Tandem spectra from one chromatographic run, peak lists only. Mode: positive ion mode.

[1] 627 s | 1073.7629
top (over 60%) | 307.2671
mid (5 to 25%) | 133.0881 / 177.1146 / 308.2707 / 309.2804
low (up to 5%) | 89.0620 / 263.2408 / 351.2937

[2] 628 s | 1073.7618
top (over 60%) | 307.2670
mid (5 to 25%) | 133.0878 / 177.1142 / 308.2705 / 309.2789
low (up to 5%) | 89.0619 / 263.2403 / 351.2949

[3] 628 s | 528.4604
top (over 60%) | 165.0932 / 454.3863 / 515.4401 / 528.4600
high (25 to 60%) | 203.1082 / 263.1668 / 428.3699
mid (5 to 25%) | 175.0784 / 176.0854 / 177.0931 / 188.0863 / 189.0941 / 191.1098 / 204.1149 / 220.1134 / 221.1177 / 262.1591 / 429.3764 / 441.3775 / 442.3890 / 455.3926 / 525.5527

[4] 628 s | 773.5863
top (over 60%) | 307.2669
mid (5 to 25%) | 89.0617 / 133.0876 / 308.2705 / 309.2802
low (up to 5%) | 177.1139 / 245.2289 / 263.2383

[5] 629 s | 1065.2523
top (over 60%) | 307.2673
mid (5 to 25%) | 133.0880 / 177.1142 / 308.2706 / 309.2798
low (up to 5%) | 89.0618 / 263.2403 / 351.2933 / 1062.7346 / 1063.2343

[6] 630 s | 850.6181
top (over 60%) | 307.2671
mid (5 to 25%) | 89.0620 / 133.0879 / 177.1144 / 245.2278 / 263.2396 / 308.2698 / 309.2809
low (up to 5%) | 195.1259 / 239.1522 / 283.2672 / 351.2924

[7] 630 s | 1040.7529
top (over 60%) | 307.2671
mid (5 to 25%) | 133.0880 / 177.1144 / 308.2706 / 309.2797 / 1038.7216 / 1039.2247
low (up to 5%) | 89.0619 / 245.2290 / 263.2401 / 351.2925 / 1038.2179

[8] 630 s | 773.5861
top (over 60%) | 307.2672
mid (5 to 25%) | 133.0878 / 308.2704 / 309.2793
low (up to 5%) | 89.0624 / 177.1146 / 245.2299 / 263.2388 / 311.2982

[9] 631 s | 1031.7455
top (over 60%) | 307.2674
mid (5 to 25%) | 133.0881 / 177.1148 / 308.2711 / 309.2806
low (up to 5%) | 89.0619 / 195.1260 / 245.2289 / 263.2401 / 351.2937

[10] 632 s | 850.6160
top (over 60%) | 307.2672
mid (5 to 25%) | 89.0619 / 133.0878 / 177.1147 / 195.1264 / 263.2403 / 283.2673 / 308.2709 / 309.2807
low (up to 5%) | 239.1516 / 245.2301

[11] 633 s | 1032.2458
top (over 60%) | 307.2674
mid (5 to 25%) | 133.0882 / 177.1147 / 308.2712 / 309.2798
low (up to 5%) | 89.0621 / 263.2397

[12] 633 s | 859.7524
top (over 60%) | 307.2670
high (25 to 60%) | 245.2296 / 263.2402
mid (5 to 25%) | 89.0625 / 97.1037 / 109.1026 / 111.1183 / 133.0887 / 147.1198 / 149.1350 / 163.1503 / 165.1301 / 167.1464 / 177.1138 / 179.1449 / 193.1620 / 207.1775 / 264.2444 / 281.2501 / 283.2666 / 308.2709 / 309.2822

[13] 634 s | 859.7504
top (over 60%) | 263.2408 / 307.2674
high (25 to 60%) | 245.2296
mid (5 to 25%) | 97.1037 / 109.1028 / 111.1189 / 125.1346 / 133.0884 / 147.1186 / 149.1341 / 151.1141 / 161.1359 / 165.1296 / 175.1512 / 179.1457 / 193.1614 / 246.2342 / 264.2443 / 281.2515 / 283.2659 / 308.2708 / 309.2817

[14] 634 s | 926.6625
top (over 60%) | 307.2679
mid (5 to 25%) | 89.0622 / 133.0882 / 177.1154 / 263.2406 / 283.2671 / 308.2711 / 309.2818
low (up to 5%) | 195.1259 / 239.1517 / 245.2300 / 283.1770 / 284.2709

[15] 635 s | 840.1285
top (over 60%) | 307.2669
mid (5 to 25%) | 133.0876 / 177.1145 / 308.2715 / 309.2810
low (up to 5%) | 89.0626 / 245.2285 / 263.2406 / 283.2671

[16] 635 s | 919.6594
top (over 60%) | 307.2671
mid (5 to 25%) | 89.0619 / 133.0881 / 177.1149 / 283.2671 / 308.2710 / 309.2823
low (up to 5%) | 195.1263 / 239.1530 / 245.2290 / 263.2409 / 283.1787 / 284.2710 / 311.2990 / 351.2961

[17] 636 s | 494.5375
top (over 60%) | 494.5365
mid (5 to 25%) | 88.0770 / 492.3927
low (up to 5%) | 100.0771 / 177.0901 / 187.0364 / 203.1067 / 217.1224 / 226.0897 / 226.1221 / 230.1353 / 232.1459 / 233.1598 / 453.3385 / 478.5056 / 492.5147 / 492.5538

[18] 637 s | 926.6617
top (over 60%) | 307.2675
mid (5 to 25%) | 133.0878 / 177.1148 / 263.2407 / 283.2672 / 308.2708 / 309.2825
low (up to 5%) | 89.0619 / 195.1242 / 239.1517 / 245.2291 / 283.1790 / 310.2865 / 351.2954

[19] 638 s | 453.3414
top (over 60%) | 187.0394
high (25 to 60%) | 187.0777
mid (5 to 25%) | 188.0439 / 188.0835 / 189.0909 / 205.0521
low (up to 5%) | 189.0494

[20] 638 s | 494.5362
top (over 60%) | 494.5354
mid (5 to 25%) | 88.0776 / 100.0776 / 187.0417 / 232.1505 / 492.3925
low (up to 5%) | 191.1132 / 217.1201 / 226.1255 / 233.1588 / 454.3440 / 467.3981 / 468.3910 / 478.5117 / 492.5207 / 492.5645

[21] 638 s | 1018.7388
top (over 60%) | 307.2676
mid (5 to 25%) | 133.0879 / 177.1145 / 308.2707 / 309.2805 / 1015.7059 / 1016.2077 / 1016.7117 / 1017.2133
low (up to 5%) | 89.0627 / 263.2413 / 351.2950

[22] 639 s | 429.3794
top (over 60%) | 165.0934
mid (5 to 25%) | 137.0985 / 149.0982 / 163.1143 / 166.0971 / 167.0734 / 177.0935 / 191.1089 / 205.1253 / 219.1409 / 429.3794
low (up to 5%) | 135.0822 / 151.0776 / 164.0851 / 175.1152 / 187.1148 / 233.1571

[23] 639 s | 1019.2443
top (over 60%) | 307.2676
mid (5 to 25%) | 133.0883 / 177.1147 / 308.2718 / 309.2800 / 1016.2092 / 1016.7106 / 1017.2149 / 1017.7164
low (up to 5%) | 89.0622 / 263.2408 / 351.2939 / 1015.7047

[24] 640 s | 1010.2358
top (over 60%) | 307.2678
mid (5 to 25%) | 133.0882 / 177.1152 / 308.2713 / 309.2811
low (up to 5%) | 89.0617 / 245.2296 / 263.2419

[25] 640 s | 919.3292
top (over 60%) | 307.2676
mid (5 to 25%) | 89.0622 / 133.0877 / 177.1149 / 263.2402 / 283.2668 / 308.2711 / 309.2816
low (up to 5%) | 195.1259 / 239.1532 / 245.2311 / 283.1795 / 351.2951 / 915.6500

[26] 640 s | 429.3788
top (over 60%) | 165.0935
mid (5 to 25%) | 137.0982 / 149.1001 / 163.1142 / 164.0849 / 166.0981 / 177.0938 / 191.1103 / 205.1252 / 219.1411 / 429.3799
low (up to 5%) | 135.0834 / 167.0727 / 175.1154 / 233.1564

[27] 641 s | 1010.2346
top (over 60%) | 307.2677
mid (5 to 25%) | 133.0884 / 177.1143 / 308.2712 / 309.2802
low (up to 5%) | 89.0618 / 263.2411 / 351.2939

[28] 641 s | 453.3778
top (over 60%) | 453.3800
high (25 to 60%) | 187.0788
mid (5 to 25%) | 188.0824 / 189.0942
low (up to 5%) | 186.0965 / 187.0381 / 190.0985 / 451.3629

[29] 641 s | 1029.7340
top (over 60%) | 307.2680
mid (5 to 25%) | 133.0882 / 177.1148 / 308.2713
low (up to 5%) | 89.0621 / 263.2415 / 309.2792 / 351.2953

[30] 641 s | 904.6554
top (over 60%) | 307.2679
mid (5 to 25%) | 89.0624 / 133.0880 / 177.1147 / 283.2677 / 308.2709 / 309.2820
low (up to 5%) | 195.1267 / 239.1517 / 245.2294 / 263.2414 / 289.2569 / 351.2946

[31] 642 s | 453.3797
top (over 60%) | 453.3800
high (25 to 60%) | 187.0770
mid (5 to 25%) | 188.0837 / 189.0936
low (up to 5%) | 186.0926 / 215.1086 / 229.1246

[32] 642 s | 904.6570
top (over 60%) | 307.2681
mid (5 to 25%) | 89.0618 / 133.0880 / 177.1155 / 283.2679 / 308.2719 / 309.2821
low (up to 5%) | 195.1240 / 245.2297 / 263.2396 / 284.2718 / 289.2568 / 311.2980 / 351.2938

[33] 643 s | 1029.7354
top (over 60%) | 307.2679
mid (5 to 25%) | 133.0881 / 177.1147 / 308.2714 / 309.2810
low (up to 5%) | 89.0620 / 263.2420 / 351.2949

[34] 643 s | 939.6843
top (over 60%) | 307.2678
high (25 to 60%) | 309.2827
mid (5 to 25%) | 89.0622 / 133.0885 / 177.1162 / 263.2405 / 283.2679 / 308.2717 / 310.2881
low (up to 5%) | 195.1250 / 239.1536 / 245.2293 / 335.3001

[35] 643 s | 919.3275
top (over 60%) | 307.2680
mid (5 to 25%) | 89.0618 / 133.0886 / 177.1147 / 263.2409 / 283.2679 / 308.2715 / 309.2817 / 916.1543
low (up to 5%) | 195.1255 / 239.1514 / 245.2301 / 283.1784 / 289.2582 / 310.2855 / 915.6504 / 916.6526

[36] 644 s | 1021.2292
top (over 60%) | 307.2682
mid (5 to 25%) | 133.0879 / 177.1152 / 308.2713 / 309.2803 / 1017.7158
low (up to 5%) | 89.0621 / 263.2407 / 351.2956 / 1017.2173 / 1018.7098 / 1019.2104

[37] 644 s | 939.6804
top (over 60%) | 307.2679
high (25 to 60%) | 309.2831
mid (5 to 25%) | 133.0883 / 177.1147 / 263.2398 / 283.2667 / 308.2714 / 310.2864 / 335.2996
low (up to 5%) | 89.0619 / 195.1252 / 239.1528 / 245.2302 / 283.1794 / 289.2574

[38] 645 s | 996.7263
top (over 60%) | 307.2682
mid (5 to 25%) | 133.0883 / 177.1157 / 308.2717 / 309.2813 / 993.6915 / 994.1945 / 994.6980 / 995.2016
low (up to 5%) | 89.0623 / 263.2421

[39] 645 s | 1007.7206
top (over 60%) | 307.2682
mid (5 to 25%) | 133.0887 / 177.1153 / 308.2714 / 309.2798
low (up to 5%) | 89.0619 / 245.2308 / 263.2411 / 351.2958

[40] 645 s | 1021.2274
top (over 60%) | 307.2679
mid (5 to 25%) | 133.0882 / 177.1147 / 308.2717 / 309.2800
low (up to 5%) | 89.0621 / 263.2419 / 1017.2152 / 1017.7148 / 1018.7112 / 1019.2123 / 1019.7184

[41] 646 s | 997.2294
top (over 60%) | 307.2680
mid (5 to 25%) | 133.0881 / 177.1149 / 308.2717 / 309.2815 / 993.6949 / 994.1945 / 994.6987 / 995.1996 / 995.6991
low (up to 5%) | 89.0622 / 263.2409

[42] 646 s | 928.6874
top (over 60%) | 307.2678
high (25 to 60%) | 309.2824
mid (5 to 25%) | 89.0621 / 133.0884 / 177.1148 / 263.2416 / 308.2707 / 310.2865 / 335.2991
low (up to 5%) | 245.2308 / 283.1796

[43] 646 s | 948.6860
top (over 60%) | 307.2677
mid (5 to 25%) | 89.0625 / 133.0880 / 177.1150 / 239.1522 / 245.2296 / 263.2408 / 283.2675 / 308.2711 / 309.2826 / 335.2992
low (up to 5%) | 195.1257 / 283.1792 / 289.2573 / 310.2863

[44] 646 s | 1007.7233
top (over 60%) | 307.2680
mid (5 to 25%) | 133.0882 / 177.1151 / 308.2707 / 309.2800
low (up to 5%) | 89.0618 / 245.2300 / 263.2420 / 351.2935

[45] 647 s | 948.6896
top (over 60%) | 307.2682
mid (5 to 25%) | 89.0620 / 133.0884 / 177.1152 / 239.1512 / 263.2410 / 283.2680 / 308.2708 / 309.2830 / 335.2998
low (up to 5%) | 195.1267 / 245.2292 / 283.1810 / 310.2852

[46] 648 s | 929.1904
top (over 60%) | 307.2681
high (25 to 60%) | 309.2841
mid (5 to 25%) | 89.0624 / 133.0879 / 177.1157 / 308.2703 / 310.2875 / 335.3007 / 927.6504
low (up to 5%) | 195.1277 / 245.2301 / 263.2399 / 351.2940

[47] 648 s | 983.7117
top (over 60%) | 307.2678
mid (5 to 25%) | 89.0623 / 133.0881 / 177.1150 / 263.2411 / 308.2718 / 309.2823
low (up to 5%) | 245.2305 / 351.2947

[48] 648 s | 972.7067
top (over 60%) | 307.2684
mid (5 to 25%) | 89.0615 / 133.0880 / 177.1157 / 308.2719 / 309.2833
low (up to 5%) | 239.1544 / 263.2411 / 310.2868 / 335.3008

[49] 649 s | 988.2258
top (over 60%) | 307.2682
mid (5 to 25%) | 89.0622 / 133.0884 / 177.1152 / 308.2715 / 309.2811
low (up to 5%) | 245.2297 / 263.2414

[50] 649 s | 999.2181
top (over 60%) | 307.2681
mid (5 to 25%) | 133.0881 / 177.1161 / 308.2719 / 309.2818 / 995.2027 / 995.7057
low (up to 5%) | 89.0624 / 263.2408 / 351.2954 / 996.2015 / 996.7009 / 997.1998

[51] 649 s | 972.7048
top (over 60%) | 307.2682
mid (5 to 25%) | 133.0883 / 177.1147 / 308.2716 / 309.2816
low (up to 5%) | 89.0626 / 263.2411 / 310.2871

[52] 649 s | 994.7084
top (over 60%) | 307.2682
mid (5 to 25%) | 133.0887 / 177.1144 / 308.2721 / 309.2811 / 994.6992
low (up to 5%) | 89.0622 / 245.2310 / 263.2421

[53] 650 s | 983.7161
top (over 60%) | 307.2680
mid (5 to 25%) | 133.0882 / 177.1158 / 308.2719 / 309.2831
low (up to 5%) | 89.0631 / 263.2423

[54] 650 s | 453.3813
top (over 60%) | 453.3811
high (25 to 60%) | 187.0794
mid (5 to 25%) | 188.0846 / 189.0950
low (up to 5%) | 186.0954 / 201.0919 / 215.1084 / 229.1310

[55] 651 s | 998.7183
top (over 60%) | 307.2684
mid (5 to 25%) | 133.0886 / 177.1149 / 308.2724 / 309.2802 / 994.6985 / 995.2020 / 995.7069 / 996.7007 / 997.2026
low (up to 5%) | 89.0623 / 263.2392 / 996.2111

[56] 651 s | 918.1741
top (over 60%) | 307.2682
high (25 to 60%) | 309.2834
mid (5 to 25%) | 133.0882 / 177.1151 / 245.2308 / 263.2419 / 308.2715 / 310.2888 / 335.3012
low (up to 5%) | 89.0616 / 195.1253 / 283.1776 / 283.2672 / 336.3050 / 915.6506 / 916.1563

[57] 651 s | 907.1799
top (over 60%) | 307.2684
high (25 to 60%) | 309.2831
mid (5 to 25%) | 89.0626 / 133.0886 / 177.1153 / 308.2725 / 310.2873 / 335.3014 / 905.6398
low (up to 5%) | 195.1272 / 239.1544 / 245.2298 / 263.2407 / 283.2679 / 289.2579

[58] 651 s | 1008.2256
top (over 60%) | 307.2686
mid (5 to 25%) | 133.0888 / 177.1153 / 308.2718
low (up to 5%) | 89.0623 / 245.2305 / 263.2414 / 309.2796

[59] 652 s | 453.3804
top (over 60%) | 453.3810
high (25 to 60%) | 187.0789
mid (5 to 25%) | 188.0854 / 189.0943
low (up to 5%) | 190.0972 / 201.0956 / 215.1095 / 229.1254

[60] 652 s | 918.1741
top (over 60%) | 307.2688
high (25 to 60%) | 309.2845
mid (5 to 25%) | 89.0624 / 133.0887 / 177.1153 / 263.2414 / 308.2719 / 310.2890 / 335.3004
low (up to 5%) | 195.1263 / 239.1528 / 245.2313 / 283.2668 / 336.3033 / 351.2950

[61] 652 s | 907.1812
top (over 60%) | 307.2686
high (25 to 60%) | 309.2833
mid (5 to 25%) | 89.0628 / 133.0882 / 177.1160 / 263.2406 / 308.2733 / 310.2865 / 335.3012 / 905.6372
low (up to 5%) | 239.1525 / 245.2309 / 283.2715

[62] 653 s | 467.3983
top (over 60%) | 467.3972
high (25 to 60%) | 201.0940
mid (5 to 25%) | 202.1009
low (up to 5%) | 203.1130

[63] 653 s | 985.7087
top (over 60%) | 307.2690
mid (5 to 25%) | 89.0620 / 133.0885 / 177.1160 / 308.2718 / 309.2812
low (up to 5%) | 245.2311 / 263.2416

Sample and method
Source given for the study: food metagenome
Acquired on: maXis
Preparation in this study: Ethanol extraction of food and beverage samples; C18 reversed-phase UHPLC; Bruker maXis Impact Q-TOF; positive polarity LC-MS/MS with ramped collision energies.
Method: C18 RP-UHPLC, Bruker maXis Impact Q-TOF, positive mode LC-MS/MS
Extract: ethanol
Material: food and beverage
Dataset: Global Foodomics dataset 3500
MassIVE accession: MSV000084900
